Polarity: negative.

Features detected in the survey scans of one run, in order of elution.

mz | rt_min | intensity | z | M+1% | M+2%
114.935 | 8.65 | 1.1e1 | - | - | -
102.948 | 8.66 | 2.5e1 | - | - | -
173.867 | 8.66 | 1.4e1 | - | - | -
187.850 | 8.66 | 8.1e0 | - | - | -
118.014 | 8.66 | 2.0e0 | - | - | -
122.895 | 8.67 | 9.1e0 | - | - | -
217.856 | 8.67 | 8.4e0 | - | - | -
199.852 | 8.67 | 7.1e0 | - | - | -
187.973 | 8.68 | 6.1e0 | - | - | -
168.842 | 8.68 | 6.1e0 | - | - | -
125.872 | 8.69 | 4.1e1 | - | - | -
160.841 | 8.69 | 1.9e1 | - | - | -
162.840 | 8.69 | 1.8e1 | - | - | -
104.927 | 8.69 | 6.1e0 | - | - | -
1998.652 | 8.69 | 2.0e0 | - | - | -
125.926 | 8.70 | 1.3e1 | - | - | -
162.977 | 8.70 | 1.2e1 | - | - | -
215.865 | 8.70 | 7.1e0 | - | - | -
134.887 | 8.71 | 1.6e1 | - | - | -
183.011 | 8.71 | 1.5e1 | - | - | -
189.860 | 8.72 | 5.3e0 | - | - | -
249.149 | 8.72 | 5.1e0 | - | - | -
1482.037 | 8.72 | 2.0e0 | - | - | -
117.929 | 8.73 | 2.1e1 | - | - | -
114.939 | 8.73 | 1.6e1 | - | - | -
146.936 | 8.74 | 1.8e1 | - | - | -
134.895 | 8.74 | 1.5e1 | - | - | -
135.899 | 8.74 | 7.1e0 | - | - | -
155.872 | 8.74 | 5.1e0 | - | - | -
124.900 | 8.74 | 4.1e0 | - | - | -
100.929 | 8.75 | 2.4e1 | - | - | -
160.846 | 8.75 | 2.1e1 | - | - | -
161.860 | 8.76 | 1.4e1 | - | - | -
157.859 | 8.76 | 9.1e0 | - | - | -
190.919 | 8.76 | 6.1e0 | - | - | -
127.939 | 8.76 | 3.0e0 | - | - | -
127.870 | 8.77 | 2.4e1 | - | - | -
178.977 | 8.77 | 1.0e1 | - | - | -
153.876 | 8.78 | 9.1e0 | - | - | -
217.864 | 8.78 | 7.1e0 | - | - | -
103.920 | 8.79 | 1.5e1 | - | - | -
117.925 | 8.79 | 1.3e1 | - | - | -
207.832 | 8.79 | 1.3e1 | - | - | -
134.986 | 8.79 | 1.0e1 | - | - | -
143.863 | 8.79 | 6.6e0 | - | - | -
155.870 | 8.79 | 4.1e0 | - | - | -
181.932 | 8.79 | 3.0e0 | - | - | -
119.909 | 8.79 | 2.0e0 | - | - | -
102.944 | 8.80 | 2.9e1 | - | - | -
100.934 | 8.80 | 2.5e1 | - | - | -
144.922 | 8.81 | 1.4e1 | - | - | -
199.805 | 8.81 | 8.1e0 | - | - | -
118.991 | 8.81 | 5.9e0 | - | - | -
307.843 | 8.81 | 3.0e0 | - | - | -
143.869 | 8.82 | 1.1e1 | - | - | -
135.895 | 8.82 | 6.6e0 | - | - | -
447.144 | 8.82 | 6.1e0 | - | - | -
634.622 | 8.82 | 3.0e0 | - | - | -
127.868 | 8.84 | 2.5e1 | - | - | -
143.988 | 8.84 | 5.1e0 | - | - | -
209.832 | 8.84 | 4.1e0 | - | - | -
130.894 | 8.85 | 3.0e0 | - | - | -
136.867 | 8.85 | 3.0e0 | - | - | -
162.977 | 8.86 | 1.1e1 | - | - | -
112.977 | 8.86 | 7.1e0 | - | - | -
123.891 | 8.86 | 6.7e0 | - | - | -
177.836 | 8.86 | 5.3e0 | - | - | -
145.929 | 8.87 | 1.5e1 | - | - | -
135.900 | 8.87 | 1.0e1 | - | - | -
172.824 | 8.89 | 9.2e0 | - | - | -
126.880 | 8.89 | 9.1e0 | - | - | -
183.015 | 8.90 | 1.1e1 | - | - | -
164.832 | 8.91 | 5.1e0 | - | - | -
100.927 | 8.92 | 1.6e1 | - | - | -
136.889 | 8.92 | 1.0e1 | - | - | -
168.838 | 8.93 | 1.3e1 | - | - | -
157.862 | 8.93 | 8.1e0 | - | - | -
172.829 | 8.95 | 1.5e1 | - | - | -
103.919 | 8.95 | 1.4e1 | - | - | -
520.056 | 8.96 | 1.9e1 | - | - | -
557.025 | 8.96 | 7.1e0 | - | - | -
510.033 | 8.96 | 2.5e1 | - | - | -
173.873 | 8.96 | 1.4e1 | - | - | -
187.852 | 8.96 | 1.2e1 | - | - | -
522.060 | 8.96 | 9.1e0 | - | - | -
683.989 | 8.96 | 4.1e0 | - | - | -
145.926 | 8.97 | 1.3e1 | - | - | -
168.834 | 8.97 | 1.1e1 | - | - | -
115.919 | 8.98 | 4.1e1 | - | - | -
775.964 | 8.98 | 5.1e0 | - | - | -
153.872 | 8.98 | 5.1e0 | - | - | -
144.921 | 9.00 | 1.5e1 | - | - | -
183.012 | 9.00 | 1.3e1 | - | - | -
112.984 | 9.00 | 1.2e1 | - | - | -
103.917 | 9.00 | 1.1e1 | - | - | -
199.855 | 9.00 | 1.1e1 | - | - | -
174.863 | 9.00 | 8.1e0 | - | - | -
118.930 | 9.00 | 8.1e0 | - | - | -
115.922 | 9.01 | 3.0e1 | - | - | -
520.050 | 9.01 | 1.4e1 | - | - | -
